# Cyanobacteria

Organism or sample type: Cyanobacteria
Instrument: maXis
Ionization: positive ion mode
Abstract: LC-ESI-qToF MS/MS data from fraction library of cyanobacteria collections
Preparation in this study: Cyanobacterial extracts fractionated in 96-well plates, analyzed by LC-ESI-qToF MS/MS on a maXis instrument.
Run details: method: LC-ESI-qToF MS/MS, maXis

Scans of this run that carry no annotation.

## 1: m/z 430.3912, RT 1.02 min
picco 430.389: 100; picco 428.736: 2; picco 428.374: 25; picco 428.313: 3; picco 428.241: 3; picco 427.341: 2; picco 427.304: 2; picco 427.241: 2; picco 325.333: 2; picco 324.322: 3; picco 313.296: 2; picco 312.298: 18; picco 311.295: 96; picco 310.280: 7; picco 309.279: 17; picco 295.227: 2; picco 264.034: 1; picco 177.114: 1; picco 128.997: 1; picco 125.099: 1; picco 109.102: 2; picco 97.101: 3

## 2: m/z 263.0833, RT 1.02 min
picco 263.081: 100; picco 261.140: 8; picco 237.076: 5; picco 236.073: 4; picco 235.086: 9; picco 234.082: 4; picco 228.140: 4; picco 223.952: 4; picco 219.092: 5; picco 210.128: 8; picco 206.085: 5; picco 205.072: 4; picco 193.109: 4; picco 186.941: 4; picco 180.948: 5; picco 179.964: 5; picco 174.992: 5; picco 174.127: 4; picco 158.996: 4; picco 136.999: 5; picco 132.045: 4; picco 120.082: 7

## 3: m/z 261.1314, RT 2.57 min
picco 261.130: 100; picco 259.115: 7; picco 259.079: 9; picco 237.112: 7; picco 234.236: 8; picco 231.064: 8; picco 219.977: 9; picco 219.140: 9; picco 219.099: 13; picco 212.087: 6; picco 210.973: 6; picco 192.019: 8; picco 190.942: 7; picco 188.075: 7; picco 185.120: 6; picco 184.966: 8; picco 184.034: 8; picco 163.077: 7; picco 162.971: 21; picco 148.016: 9; picco 136.993: 7; picco 109.063: 6

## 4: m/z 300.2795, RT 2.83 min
picco 300.279: 100; picco 283.112: 10; picco 271.034: 11; picco 264.241: 21; picco 261.194: 11; picco 258.030: 12; picco 251.046: 12; picco 250.054: 12; picco 241.152: 10; picco 235.171: 10; picco 225.108: 10; picco 220.033: 10; picco 219.108: 13; picco 215.196: 9; picco 209.142: 9; picco 179.111: 12; picco 177.093: 10; picco 151.094: 10; picco 145.070: 11; picco 140.145: 18; picco 132.043: 11; picco 125.133: 11

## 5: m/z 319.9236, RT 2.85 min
picco 319.921: 82; picco 317.924: 28; picco 306.900: 4; picco 304.894: 9; picco 303.156: 3; picco 302.899: 4; picco 243.108: 5; picco 242.106: 15; picco 241.990: 4; picco 241.104: 100; picco 240.999: 18; picco 239.994: 11; picco 239.007: 24; picco 237.998: 5; picco 206.137: 3; picco 175.116: 3; picco 163.115: 3; picco 160.087: 17; picco 160.042: 3; picco 157.033: 3; picco 133.101: 4; picco 111.019: 3

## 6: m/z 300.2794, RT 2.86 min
picco 300.276: 100; picco 298.172: 9; picco 298.137: 10; picco 283.156: 9; picco 261.200: 14; picco 251.021: 9; picco 236.078: 9; picco 233.066: 10; picco 229.118: 11; picco 227.191: 11; picco 221.120: 10; picco 217.121: 9; picco 215.092: 12; picco 209.149: 16; picco 203.115: 9; picco 189.124: 9; picco 179.967: 11; picco 165.052: 11; picco 162.982: 10; picco 143.002: 10; picco 140.143: 15; picco 137.053: 10

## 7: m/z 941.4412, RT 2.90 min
picco 941.437: 100; picco 939.406: 10; picco 923.437: 5; picco 824.357: 4; picco 685.395: 4; picco 660.284: 4; picco 619.294: 3; picco 545.207: 4; picco 523.436: 4; picco 486.207: 6; picco 479.208: 6; picco 478.199: 3; picco 454.697: 3; picco 447.273: 3; picco 424.991: 3; picco 420.196: 6; picco 349.180: 3; picco 335.154: 4; picco 291.132: 3; picco 234.159: 4; picco 166.091: 3; picco 150.096: 5

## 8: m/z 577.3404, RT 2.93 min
picco 577.340: 90; picco 575.427: 6; picco 574.763: 5; picco 566.761: 5; picco 494.200: 5; picco 487.214: 10; picco 486.715: 23; picco 486.213: 28; picco 474.713: 5; picco 435.693: 5; picco 411.164: 5; picco 374.122: 5; picco 308.131: 10; picco 277.151: 5; picco 273.158: 8; picco 246.168: 34; picco 245.165: 100; picco 235.196: 5; picco 174.132: 5; picco 150.091: 16; picco 140.112: 5; picco 118.077: 5

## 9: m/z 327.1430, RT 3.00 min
picco 327.142: 100; picco 325.227: 8; picco 325.196: 12; picco 317.750: 9; picco 317.182: 7; picco 289.207: 8; picco 285.281: 15; picco 272.133: 8; picco 265.161: 7; picco 251.124: 8; picco 251.081: 9; picco 247.253: 9; picco 223.094: 10; picco 213.094: 9; picco 213.071: 12; picco 170.962: 8; picco 154.129: 8; picco 153.069: 9; picco 151.111: 7; picco 137.093: 7; picco 136.962: 7; picco 108.968: 7

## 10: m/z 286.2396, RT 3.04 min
picco 286.238: 100; picco 284.184: 7; picco 284.158: 7; picco 275.055: 7; picco 271.212: 12; picco 248.117: 10; picco 240.195: 9; picco 239.065: 7; picco 236.146: 9; picco 235.803: 10; picco 234.952: 9; picco 219.069: 7; picco 216.084: 8; picco 213.198: 7; picco 207.132: 8; picco 202.033: 10; picco 200.202: 7; picco 187.107: 7; picco 159.119: 8; picco 156.047: 7; picco 138.096: 7; picco 112.076: 9

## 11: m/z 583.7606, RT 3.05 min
picco 583.755: 100; picco 542.677: 17; picco 542.178: 13; picco 541.672: 12; picco 520.736: 12; picco 505.235: 13; picco 496.726: 13; picco 491.712: 13; picco 486.705: 12; picco 413.177: 16; picco 384.168: 12; picco 380.653: 13; picco 371.031: 13; picco 345.146: 12; picco 339.133: 11; picco 327.148: 17; picco 309.128: 12; picco 308.122: 17; picco 300.140: 11; picco 233.104: 12; picco 228.008: 13; picco 223.110: 12

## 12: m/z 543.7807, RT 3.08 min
picco 543.780: 100; picco 542.180: 85; picco 541.684: 32; picco 541.181: 70; picco 530.282: 14; picco 455.739: 18; picco 455.240: 47; picco 442.246: 15; picco 441.742: 25; picco 441.238: 61; picco 391.196: 18; picco 361.698: 15; picco 321.161: 18; picco 298.151: 20; picco 290.152: 15; picco 284.160: 15; picco 242.019: 22; picco 225.126: 19; picco 215.120: 26; picco 170.098: 20; picco 150.091: 67; picco 142.084: 23

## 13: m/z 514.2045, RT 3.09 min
picco 514.204: 13; picco 512.205: 7; picco 511.169: 6; picco 501.209: 8; picco 499.693: 7; picco 485.714: 5; picco 478.211: 5; picco 378.694: 6; picco 366.076: 6; picco 365.210: 6; picco 364.700: 7; picco 350.699: 7; picco 270.139: 15; picco 269.136: 100; picco 265.099: 6; picco 244.014: 14; picco 242.019: 13; picco 200.115: 5; picco 195.111: 5; picco 181.139: 6; picco 171.078: 11; picco 124.116: 5

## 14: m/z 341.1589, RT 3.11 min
picco 341.158: 100; picco 338.701: 7; picco 273.151: 8; picco 265.138: 6; picco 262.156: 6; picco 255.066: 7; picco 242.105: 6; picco 240.232: 31; picco 237.111: 10; picco 227.088: 6; picco 225.133: 9; picco 212.064: 6; picco 202.047: 6; picco 197.047: 7; picco 194.103: 7; picco 174.140: 6; picco 168.084: 8; picco 165.090: 7; picco 157.942: 6; picco 142.000: 6; picco 136.941: 6; picco 70.983: 6

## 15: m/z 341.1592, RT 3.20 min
picco 341.156: 67; picco 309.134: 3; picco 301.095: 3; picco 277.178: 3; picco 243.137: 3; picco 241.235: 10; picco 240.232: 100; picco 237.109: 5; picco 231.173: 4; picco 228.104: 4; picco 227.088: 5; picco 214.079: 3; picco 200.050: 4; picco 183.175: 4; picco 162.972: 6; picco 161.141: 4; picco 156.092: 3; picco 125.097: 3; picco 123.036: 3; picco 100.954: 3; picco 89.084: 3; picco 71.043: 3

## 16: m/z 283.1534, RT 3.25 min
picco 283.152: 100; picco 241.109: 1; picco 240.233: 2; picco 230.058: 1; picco 215.994: 1; picco 209.151: 1; picco 207.101: 2; picco 207.032: 1; picco 205.131: 5; picco 204.109: 2; picco 203.104: 12; picco 193.126: 1; picco 187.072: 1; picco 183.093: 1; picco 172.050: 1; picco 169.027: 1; picco 165.093: 1; picco 155.858: 1; picco 155.069: 3; picco 148.014: 1; picco 141.055: 1; picco 101.007: 1

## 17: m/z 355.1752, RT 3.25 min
picco 355.172: 100; picco 353.080: 6; picco 335.107: 5; picco 332.929: 6; picco 332.135: 7; picco 331.163: 6; picco 304.999: 5; picco 301.099: 5; picco 293.207: 5; picco 278.960: 5; picco 278.139: 7; picco 252.132: 6; picco 251.127: 5; picco 231.079: 6; picco 227.085: 10; picco 225.100: 7; picco 180.095: 6; picco 173.102: 5; picco 171.134: 6; picco 159.971: 5; picco 147.047: 6; picco 145.102: 6

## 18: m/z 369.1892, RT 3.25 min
picco 369.188: 100; picco 367.342: 9; picco 367.281: 8; picco 362.178: 9; picco 351.213: 10; picco 345.180: 9; picco 328.169: 8; picco 307.149: 8; picco 295.128: 9; picco 281.177: 9; picco 269.141: 9; picco 259.246: 8; picco 253.195: 9; picco 235.068: 8; picco 219.148: 8; picco 201.044: 10; picco 167.072: 9; picco 163.082: 8; picco 155.109: 8; picco 128.059: 9; picco 107.088: 9; picco 70.931: 9

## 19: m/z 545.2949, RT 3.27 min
picco 545.292: 36; picco 542.322: 8; picco 531.603: 8; picco 509.304: 8; picco 507.491: 9; picco 467.149: 8; picco 447.753: 9; picco 443.191: 7; picco 418.198: 7; picco 353.098: 7; picco 339.141: 7; picco 331.097: 24; picco 329.175: 7; picco 284.151: 26; picco 283.152: 100; picco 270.158: 7; picco 231.031: 7; picco 214.948: 8; picco 205.088: 7; picco 166.027: 7; picco 121.108: 7; picco 112.072: 9

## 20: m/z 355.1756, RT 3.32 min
picco 355.174: 100; picco 353.186: 3; picco 328.313: 1; picco 323.783: 2; picco 277.794: 2; picco 277.140: 1; picco 272.141: 2; picco 256.861: 1; picco 251.125: 13; picco 243.137: 1; picco 236.088: 1; picco 229.071: 1; picco 227.089: 6; picco 227.027: 1; picco 221.100: 1; picco 213.071: 2; picco 208.096: 1; picco 204.811: 2; picco 157.023: 1; picco 138.019: 1; picco 129.968: 2; picco 117.072: 1

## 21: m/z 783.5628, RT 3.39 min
picco 783.558: 100; picco 781.455: 10; picco 769.421: 9; picco 724.633: 9; picco 724.541: 10; picco 723.547: 10; picco 661.818: 9; picco 604.263: 8; picco 527.852: 8; picco 517.997: 10; picco 502.135: 8; picco 488.986: 8; picco 453.171: 10; picco 445.222: 8; picco 440.215: 14; picco 423.205: 8; picco 405.194: 9; picco 404.190: 9; picco 355.192: 20; picco 316.032: 8; picco 259.175: 10; picco 202.138: 9

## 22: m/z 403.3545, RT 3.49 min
picco 403.350: 27; picco 401.227: 12; picco 374.157: 8; picco 341.219: 11; picco 341.125: 8; picco 329.180: 8; picco 309.221: 7; picco 299.275: 12; picco 298.275: 100; picco 291.153: 8; picco 286.207: 8; picco 278.119: 7; picco 259.086: 8; picco 257.152: 9; picco 230.152: 8; picco 205.113: 7; picco 184.974: 7; picco 174.075: 12; picco 165.092: 7; picco 162.095: 8; picco 159.119: 10; picco 133.101: 8

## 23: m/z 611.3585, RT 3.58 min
picco 603.305: 7; picco 595.308: 6; picco 593.237: 6; picco 551.344: 7; picco 511.268: 6; picco 423.115: 8; picco 394.153: 7; picco 369.178: 9; picco 359.185: 6; picco 358.744: 9; picco 345.195: 8; picco 319.174: 17; picco 318.174: 36; picco 318.066: 7; picco 317.173: 100; picco 315.166: 6; picco 294.036: 6; picco 293.064: 7; picco 288.923: 6; picco 215.050: 7; picco 148.850: 8; picco 110.981: 8

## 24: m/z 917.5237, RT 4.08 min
picco 864.313: 70; picco 843.002: 64; picco 789.981: 74; picco 789.437: 91; picco 788.437: 100; picco 755.308: 65; picco 740.324: 65; picco 599.239: 96; picco 541.669: 80; picco 500.808: 75; picco 399.173: 77; picco 388.030: 75; picco 357.200: 72; picco 350.937: 68; picco 347.231: 68; picco 346.227: 68; picco 345.198: 72; picco 321.156: 62; picco 291.175: 99; picco 226.119: 67; picco 201.115: 85; picco 200.948: 68

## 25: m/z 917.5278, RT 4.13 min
picco 843.339: 31; picco 833.861: 31; picco 790.458: 51; picco 789.976: 32; picco 789.436: 46; picco 788.443: 100; picco 787.543: 41; picco 775.057: 45; picco 677.978: 31; picco 596.854: 31; picco 590.392: 41; picco 586.299: 38; picco 565.970: 32; picco 537.026: 34; picco 484.847: 31; picco 457.255: 37; picco 443.232: 31; picco 430.820: 30; picco 425.296: 45; picco 307.119: 39; picco 253.123: 47; picco 243.132: 34

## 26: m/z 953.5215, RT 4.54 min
picco 953.518: 100; picco 925.676: 4; picco 914.805: 5; picco 900.014: 5; picco 881.865: 5; picco 874.571: 5; picco 855.122: 4; picco 831.193: 5; picco 826.902: 6; picco 765.186: 6; picco 675.019: 5; picco 674.244: 6; picco 616.258: 5; picco 598.094: 5; picco 589.798: 6; picco 435.346: 7; picco 404.931: 5; picco 347.235: 5; picco 310.241: 5; picco 300.072: 5; picco 226.949: 5; picco 215.182: 6

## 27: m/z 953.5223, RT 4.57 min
picco 953.518: 100; picco 880.092: 8; picco 871.596: 9; picco 870.145: 7; picco 860.564: 9; picco 849.968: 7; picco 838.971: 7; picco 819.184: 8; picco 744.424: 7; picco 726.441: 7; picco 694.842: 6; picco 601.544: 7; picco 564.337: 7; picco 527.154: 7; picco 517.179: 8; picco 496.260: 7; picco 464.140: 7; picco 455.675: 7; picco 419.147: 7; picco 415.152: 8; picco 377.228: 8; picco 155.943: 6

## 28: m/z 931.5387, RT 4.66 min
picco 931.541: 8; picco 804.465: 21; picco 803.457: 30; picco 802.455: 100; picco 642.387: 6; picco 641.381: 10; picco 571.358: 9; picco 458.258: 7; picco 457.256: 49; picco 429.255: 7; picco 412.226: 5; picco 357.200: 10; picco 347.222: 11; picco 346.223: 22; picco 292.176: 14; picco 291.168: 23; picco 243.134: 10; picco 225.122: 15; picco 215.129: 33; picco 160.140: 5; picco 159.139: 18; picco 134.096: 8

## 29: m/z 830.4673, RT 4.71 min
picco 830.467: 100; picco 828.457: 6; picco 814.885: 6; picco 766.568: 5; picco 753.502: 5; picco 750.349: 5; picco 731.390: 7; picco 724.764: 5; picco 717.386: 8; picco 713.390: 6; picco 708.357: 9; picco 646.376: 6; picco 608.293: 6; picco 452.212: 15; picco 445.127: 6; picco 442.964: 5; picco 439.182: 5; picco 438.199: 5; picco 407.896: 5; picco 357.153: 6; picco 264.210: 6; picco 235.154: 6

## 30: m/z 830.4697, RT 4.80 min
picco 830.467: 100; picco 752.196: 1; picco 734.396: 1; picco 732.405: 4; picco 731.397: 5; picco 730.406: 1; picco 714.387: 2; picco 713.387: 4; picco 709.362: 3; picco 708.353: 3; picco 693.371: 1; picco 692.364: 1; picco 685.395: 1; picco 652.338: 1; picco 651.332: 1; picco 646.346: 4; picco 553.269: 1; picco 552.268: 1; picco 538.250: 1; picco 470.225: 2; picco 452.216: 5; picco 353.142: 1

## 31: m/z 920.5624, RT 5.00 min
picco 920.560: 54; picco 918.571: 28; picco 874.534: 40; picco 874.489: 36; picco 871.385: 28; picco 790.000: 100; picco 783.729: 27; picco 773.104: 30; picco 760.440: 31; picco 729.217: 29; picco 676.375: 42; picco 514.952: 28; picco 453.955: 39; picco 449.268: 32; picco 446.888: 27; picco 434.272: 28; picco 402.158: 32; picco 393.227: 30; picco 323.204: 28; picco 274.143: 29; picco 211.066: 35; picco 179.067: 28

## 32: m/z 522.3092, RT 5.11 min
picco 522.308: 100; picco 520.337: 9; picco 519.841: 9; picco 519.807: 13; picco 519.488: 10; picco 519.292: 21; picco 514.224: 9; picco 511.331: 14; picco 507.524: 10; picco 498.536: 11; picco 498.487: 9; picco 473.713: 10; picco 467.778: 9; picco 467.244: 11; picco 415.152: 9; picco 369.156: 9; picco 348.215: 11; picco 298.674: 9; picco 243.147: 11; picco 232.127: 10; picco 199.123: 10; picco 177.123: 9

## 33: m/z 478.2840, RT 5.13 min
picco 478.281: 100; picco 468.288: 7; picco 456.174: 6; picco 437.158: 6; picco 429.174: 7; picco 420.186: 6; picco 419.762: 6; picco 411.217: 6; picco 387.147: 8; picco 371.457: 6; picco 353.211: 6; picco 321.243: 6; picco 271.127: 8; picco 261.043: 6; picco 221.142: 6; picco 209.128: 6; picco 199.126: 6; picco 190.122: 6; picco 188.105: 6; picco 155.098: 9; picco 152.072: 5; picco 133.086: 7

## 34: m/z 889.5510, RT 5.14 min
picco 889.550: 100; picco 843.482: 7; picco 831.088: 9; picco 818.905: 9; picco 794.078: 7; picco 757.181: 7; picco 705.703: 8; picco 659.431: 7; picco 637.307: 7; picco 605.831: 7; picco 602.270: 10; picco 601.256: 17; picco 565.350: 9; picco 511.269: 8; picco 488.287: 6; picco 421.235: 10; picco 387.166: 7; picco 379.255: 8; picco 353.256: 8; picco 308.177: 6; picco 232.094: 8; picco 203.149: 7

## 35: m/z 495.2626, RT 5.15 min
picco 495.262: 57; picco 493.253: 45; picco 492.755: 100; picco 492.254: 36; picco 489.797: 10; picco 465.238: 11; picco 457.860: 10; picco 442.247: 14; picco 426.002: 15; picco 376.190: 10; picco 367.182: 18; picco 357.146: 12; picco 352.165: 12; picco 332.182: 11; picco 301.089: 10; picco 262.112: 10; picco 258.112: 12; picco 257.117: 11; picco 224.957: 10; picco 221.100: 11; picco 220.216: 11; picco 54.898: 10

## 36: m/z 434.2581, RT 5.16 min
picco 434.256: 100; picco 431.750: 6; picco 429.207: 7; picco 423.267: 6; picco 419.229: 6; picco 410.161: 6; picco 387.145: 9; picco 378.651: 6; picco 369.135: 10; picco 361.856: 6; picco 351.131: 7; picco 350.770: 5; picco 339.163: 6; picco 334.172: 6; picco 331.990: 6; picco 325.170: 7; picco 320.117: 6; picco 314.199: 6; picco 278.213: 6; picco 257.136: 6; picco 183.069: 6; picco 177.112: 5

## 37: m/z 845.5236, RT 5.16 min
picco 845.522: 100; picco 749.443: 5; picco 626.389: 4; picco 605.287: 5; picco 589.019: 7; picco 588.199: 4; picco 585.422: 5; picco 565.184: 4; picco 559.230: 6; picco 557.218: 5; picco 469.263: 5; picco 462.842: 5; picco 399.254: 5; picco 381.471: 5; picco 371.162: 5; picco 357.156: 4; picco 351.128: 5; picco 307.158: 4; picco 253.085: 5; picco 244.138: 4; picco 162.070: 5; picco 145.095: 5

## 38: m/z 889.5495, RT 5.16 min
picco 889.549: 100; picco 887.515: 8; picco 789.084: 6; picco 765.300: 8; picco 763.413: 9; picco 754.976: 7; picco 637.287: 7; picco 623.341: 7; picco 605.277: 6; picco 603.253: 8; picco 601.260: 27; picco 598.176: 9; picco 592.826: 10; picco 540.883: 6; picco 535.934: 6; picco 507.263: 7; picco 421.259: 8; picco 371.169: 8; picco 309.197: 7; picco 292.084: 7; picco 284.974: 9; picco 133.984: 7

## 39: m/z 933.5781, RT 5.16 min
picco 933.571: 100; picco 931.536: 8; picco 931.179: 8; picco 886.229: 10; picco 838.752: 7; picco 821.138: 8; picco 812.307: 8; picco 803.434: 8; picco 570.333: 10; picco 492.261: 9; picco 491.149: 7; picco 463.266: 7; picco 461.811: 10; picco 457.251: 17; picco 439.995: 8; picco 429.252: 8; picco 330.214: 10; picco 292.016: 7; picco 265.113: 9; picco 260.192: 8; picco 206.141: 11; picco 129.051: 10

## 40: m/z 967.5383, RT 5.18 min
picco 967.538: 100; picco 965.051: 2; picco 957.088: 2; picco 923.285: 1; picco 846.856: 1; picco 806.980: 1; picco 736.420: 1; picco 735.403: 4; picco 659.119: 1; picco 659.068: 2; picco 649.387: 4; picco 578.343: 2; picco 492.257: 1; picco 471.296: 2; picco 452.232: 1; picco 402.924: 1; picco 394.169: 2; picco 309.194: 1; picco 261.143: 1; picco 226.952: 1; picco 177.110: 1; picco 134.097: 2

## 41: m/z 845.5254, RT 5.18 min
picco 845.520: 100; picco 781.019: 4; picco 778.506: 3; picco 773.352: 3; picco 765.212: 4; picco 714.148: 3; picco 675.106: 3; picco 584.157: 3; picco 556.223: 3; picco 539.098: 3; picco 531.136: 3; picco 494.750: 3; picco 492.252: 3; picco 485.267: 3; picco 467.150: 3; picco 401.105: 3; picco 371.162: 3; picco 315.198: 3; picco 310.213: 3; picco 269.044: 3; picco 170.996: 3; picco 143.129: 3

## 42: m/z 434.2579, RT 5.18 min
picco 434.257: 100; picco 432.271: 6; picco 431.752: 4; picco 431.252: 8; picco 423.754: 5; picco 423.275: 4; picco 418.320: 5; picco 405.172: 4; picco 391.197: 4; picco 371.216: 4; picco 370.143: 7; picco 368.186: 4; picco 357.145: 5; picco 352.129: 4; picco 335.195: 4; picco 295.129: 5; picco 268.118: 4; picco 243.147: 4; picco 221.139: 5; picco 199.120: 4; picco 141.172: 4; picco 103.058: 5

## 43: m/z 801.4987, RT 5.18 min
picco 801.497: 100; picco 798.558: 5; picco 733.122: 4; picco 662.336: 5; picco 646.315: 4; picco 597.189: 4; picco 581.251: 3; picco 574.531: 4; picco 563.757: 3; picco 517.252: 4; picco 506.032: 4; picco 493.257: 4; picco 492.747: 4; picco 492.234: 3; picco 483.144: 4; picco 430.696: 5; picco 396.179: 3; picco 333.122: 4; picco 290.122: 3; picco 231.104: 5; picco 199.100: 3; picco 164.922: 4

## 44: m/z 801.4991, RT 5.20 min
picco 801.496: 100; picco 785.177: 2; picco 767.101: 2; picco 752.798: 2; picco 673.081: 2; picco 634.072: 2; picco 632.735: 2; picco 565.321: 2; picco 530.192: 2; picco 527.104: 2; picco 434.209: 2; picco 367.014: 2; picco 353.166: 3; picco 338.264: 2; picco 333.111: 2; picco 277.212: 2; picco 272.081: 2; picco 257.296: 2; picco 244.869: 2; picco 243.936: 2; picco 156.077: 2; picco 149.134: 2

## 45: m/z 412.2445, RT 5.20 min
picco 412.242: 100; picco 409.736: 11; picco 384.153: 5; picco 343.176: 7; picco 338.264: 7; picco 332.186: 6; picco 315.212: 6; picco 308.191: 6; picco 307.157: 14; picco 245.102: 6; picco 233.077: 6; picco 232.121: 6; picco 201.043: 10; picco 187.148: 5; picco 187.031: 5; picco 183.035: 6; picco 173.973: 6; picco 161.073: 7; picco 157.068: 6; picco 156.075: 6; picco 143.882: 6; picco 135.009: 6

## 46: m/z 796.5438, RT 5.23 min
picco 796.537: 100; picco 794.413: 15; picco 776.969: 16; picco 720.350: 22; picco 718.232: 15; picco 706.369: 15; picco 581.270: 18; picco 545.222: 16; picco 484.360: 17; picco 436.068: 19; picco 419.216: 15; picco 399.194: 16; picco 365.149: 16; picco 338.274: 18; picco 276.252: 17; picco 259.204: 16; picco 243.137: 14; picco 234.195: 21; picco 233.191: 18; picco 226.958: 15; picco 185.083: 15; picco 175.108: 15

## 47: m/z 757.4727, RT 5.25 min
picco 757.469: 100; picco 755.491: 1; picco 753.545: 1; picco 727.024: 1; picco 693.792: 1; picco 693.677: 1; picco 692.577: 1; picco 689.579: 1; picco 675.131: 1; picco 618.412: 1; picco 588.724: 1; picco 587.759: 1; picco 539.245: 1; picco 419.183: 1; picco 410.732: 1; picco 358.149: 1; picco 353.170: 1; picco 342.126: 1; picco 338.267: 1; picco 331.182: 1; picco 277.224: 1; picco 133.088: 1

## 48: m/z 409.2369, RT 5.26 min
picco 409.232: 100; picco 401.435: 11; picco 401.255: 12; picco 388.223: 12; picco 370.234: 12; picco 364.199: 14; picco 359.872: 11; picco 346.205: 13; picco 328.162: 11; picco 321.185: 13; picco 315.915: 12; picco 289.130: 12; picco 285.148: 15; picco 282.978: 12; picco 278.219: 11; picco 272.938: 13; picco 270.979: 12; picco 248.092: 15; picco 243.119: 12; picco 234.156: 12; picco 234.074: 12; picco 199.122: 14

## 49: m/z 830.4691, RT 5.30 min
picco 830.467: 100; picco 825.163: 8; picco 821.384: 6; picco 801.896: 6; picco 759.484: 6; picco 758.528: 7; picco 734.435: 8; picco 728.894: 7; picco 717.373: 7; picco 689.445: 7; picco 681.678: 7; picco 646.356: 12; picco 637.268: 6; picco 519.326: 7; picco 499.074: 6; picco 470.218: 6; picco 453.226: 6; picco 330.141: 7; picco 313.167: 6; picco 301.075: 6; picco 229.082: 7; picco 111.086: 8

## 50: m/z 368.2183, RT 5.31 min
picco 368.217: 100; picco 366.230: 7; picco 366.199: 8; picco 365.713: 18; picco 365.257: 7; picco 365.207: 10; picco 364.978: 5; picco 327.187: 5; picco 307.165: 5; picco 292.194: 5; picco 291.195: 8; picco 259.104: 5; picco 251.120: 7; picco 243.122: 5; picco 213.036: 5; picco 207.053: 5; picco 197.023: 5; picco 190.045: 5; picco 190.020: 5; picco 183.064: 5; picco 161.071: 6; picco 118.076: 5

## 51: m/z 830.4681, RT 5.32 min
picco 830.467: 100; picco 732.414: 6; picco 715.383: 5; picco 647.343: 5; picco 646.341: 9; picco 628.234: 5; picco 609.323: 6; picco 583.326: 6; picco 566.519: 6; picco 552.302: 6; picco 546.144: 6; picco 481.191: 7; picco 453.236: 6; picco 429.187: 5; picco 381.747: 5; picco 353.144: 7; picco 343.243: 5; picco 341.718: 7; picco 328.242: 6; picco 267.018: 5; picco 245.156: 5; picco 173.087: 5

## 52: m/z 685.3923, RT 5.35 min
picco 685.393: 100; picco 682.265: 7; picco 651.073: 6; picco 649.703: 8; picco 641.347: 12; picco 633.175: 6; picco 601.256: 7; picco 565.161: 7; picco 458.891: 7; picco 440.204: 7; picco 408.104: 6; picco 403.064: 6; picco 379.922: 6; picco 355.170: 9; picco 343.700: 7; picco 317.173: 6; picco 309.226: 7; picco 304.059: 6; picco 301.179: 6; picco 216.919: 6; picco 185.102: 8; picco 164.891: 7

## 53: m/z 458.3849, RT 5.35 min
picco 458.385: 100; picco 456.775: 11; picco 456.279: 6; picco 415.144: 6; picco 397.860: 7; picco 371.139: 7; picco 369.061: 6; picco 355.151: 6; picco 352.311: 6; picco 346.242: 8; picco 338.134: 5; picco 330.882: 9; picco 317.173: 6; picco 242.279: 5; picco 236.146: 7; picco 228.017: 7; picco 203.036: 6; picco 199.128: 7; picco 174.075: 6; picco 155.105: 6; picco 153.109: 7; picco 144.929: 6

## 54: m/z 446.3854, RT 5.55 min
picco 446.384: 100; picco 429.974: 5; picco 427.308: 5; picco 420.721: 5; picco 419.233: 6; picco 406.222: 7; picco 395.028: 5; picco 388.094: 7; picco 387.863: 5; picco 384.169: 6; picco 374.135: 6; picco 371.147: 6; picco 367.145: 6; picco 337.171: 9; picco 319.989: 5; picco 218.075: 7; picco 211.127: 6; picco 199.096: 7; picco 186.086: 5; picco 177.113: 5; picco 175.802: 6; picco 171.069: 6

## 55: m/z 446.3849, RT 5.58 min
picco 446.384: 100; picco 444.296: 6; picco 436.085: 6; picco 427.299: 10; picco 420.725: 7; picco 419.181: 6; picco 401.152: 10; picco 398.360: 6; picco 389.161: 6; picco 378.074: 6; picco 350.927: 6; picco 317.215: 6; picco 315.174: 6; picco 305.142: 7; picco 282.982: 6; picco 236.146: 6; picco 166.097: 7; picco 165.085: 6; picco 162.112: 6; picco 111.042: 6; picco 98.953: 7; picco 52.917: 7

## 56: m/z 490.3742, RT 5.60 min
picco 490.377: 100; picco 488.355: 39; picco 476.051: 23; picco 471.352: 24; picco 433.712: 23; picco 419.176: 37; picco 401.175: 38; picco 394.272: 23; picco 384.154: 22; picco 383.158: 75; picco 365.143: 31; picco 359.212: 25; picco 356.149: 28; picco 353.055: 24; picco 325.224: 26; picco 323.222: 26; picco 311.269: 24; picco 247.084: 25; picco 215.094: 29; picco 215.039: 22; picco 172.096: 29; picco 159.012: 25

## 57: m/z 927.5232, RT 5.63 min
picco 927.523: 100; picco 925.464: 14; picco 924.013: 16; picco 923.023: 14; picco 900.509: 8; picco 752.863: 8; picco 681.065: 10; picco 611.059: 9; picco 580.240: 11; picco 565.975: 8; picco 552.205: 9; picco 519.227: 10; picco 471.292: 8; picco 468.066: 10; picco 461.145: 11; picco 347.065: 9; picco 346.202: 8; picco 331.085: 9; picco 261.073: 8; picco 226.943: 8; picco 216.050: 12; picco 201.118: 11

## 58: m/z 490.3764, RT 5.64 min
picco 490.380: 76; picco 457.197: 25; picco 442.196: 63; picco 437.187: 35; picco 424.179: 28; picco 420.177: 29; picco 419.174: 100; picco 410.157: 29; picco 407.739: 26; picco 401.162: 59; picco 381.191: 29; picco 371.158: 39; picco 369.118: 28; picco 365.147: 84; picco 345.244: 25; picco 243.125: 26; picco 238.000: 28; picco 189.097: 25; picco 155.072: 34; picco 132.100: 28; picco 104.106: 27; picco 103.056: 32

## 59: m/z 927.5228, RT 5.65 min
picco 927.517: 100; picco 925.699: 3; picco 923.017: 9; picco 887.018: 3; picco 821.287: 3; picco 802.871: 4; picco 785.484: 3; picco 666.460: 3; picco 643.136: 6; picco 595.833: 3; picco 495.347: 3; picco 462.175: 4; picco 447.161: 3; picco 437.320: 3; picco 371.170: 3; picco 339.203: 4; picco 328.350: 3; picco 242.921: 4; picco 226.955: 4; picco 159.137: 3; picco 158.967: 4; picco 157.096: 3

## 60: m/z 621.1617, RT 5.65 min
picco 621.156: 100; picco 619.330: 11; picco 577.132: 23; picco 564.272: 11; picco 533.101: 11; picco 477.967: 10; picco 456.839: 12; picco 429.108: 12; picco 386.094: 14; picco 385.090: 11; picco 350.260: 11; picco 339.207: 14; picco 313.206: 11; picco 312.157: 10; picco 264.113: 12; picco 237.074: 12; picco 230.935: 15; picco 219.062: 11; picco 193.050: 23; picco 170.094: 10; picco 158.964: 11; picco 149.023: 76

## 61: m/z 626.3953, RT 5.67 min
picco 626.393: 100; picco 601.837: 9; picco 595.338: 8; picco 502.097: 10; picco 486.922: 10; picco 459.277: 8; picco 440.213: 10; picco 372.169: 10; picco 371.165: 9; picco 367.331: 8; picco 353.062: 8; picco 315.192: 10; picco 313.319: 8; picco 289.215: 10; picco 235.132: 8; picco 211.063: 10; picco 207.119: 8; picco 195.053: 9; picco 193.049: 8; picco 186.080: 10; picco 174.125: 9; picco 149.022: 8

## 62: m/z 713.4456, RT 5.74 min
picco 713.444: 100; picco 711.800: 13; picco 711.430: 66; picco 659.349: 11; picco 598.339: 15; picco 539.214: 12; picco 522.714: 8; picco 514.197: 8; picco 501.306: 15; picco 425.238: 8; picco 416.252: 9; picco 395.229: 8; picco 373.158: 9; picco 371.155: 12; picco 363.247: 9; picco 339.108: 8; picco 321.150: 9; picco 278.216: 8; picco 232.127: 8; picco 208.002: 10; picco 187.075: 9; picco 177.115: 11

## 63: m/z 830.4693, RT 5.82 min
picco 830.469: 100; picco 828.505: 17; picco 828.441: 8; picco 745.468: 10; picco 744.454: 6; picco 743.454: 12; picco 734.425: 6; picco 732.413: 15; picco 648.366: 9; picco 647.359: 17; picco 646.345: 14; picco 546.073: 6; picco 505.339: 7; picco 489.326: 9; picco 470.218: 7; picco 371.162: 10; picco 324.919: 6; picco 317.162: 6; picco 273.185: 8; picco 233.193: 8; picco 193.044: 7; picco 186.140: 7
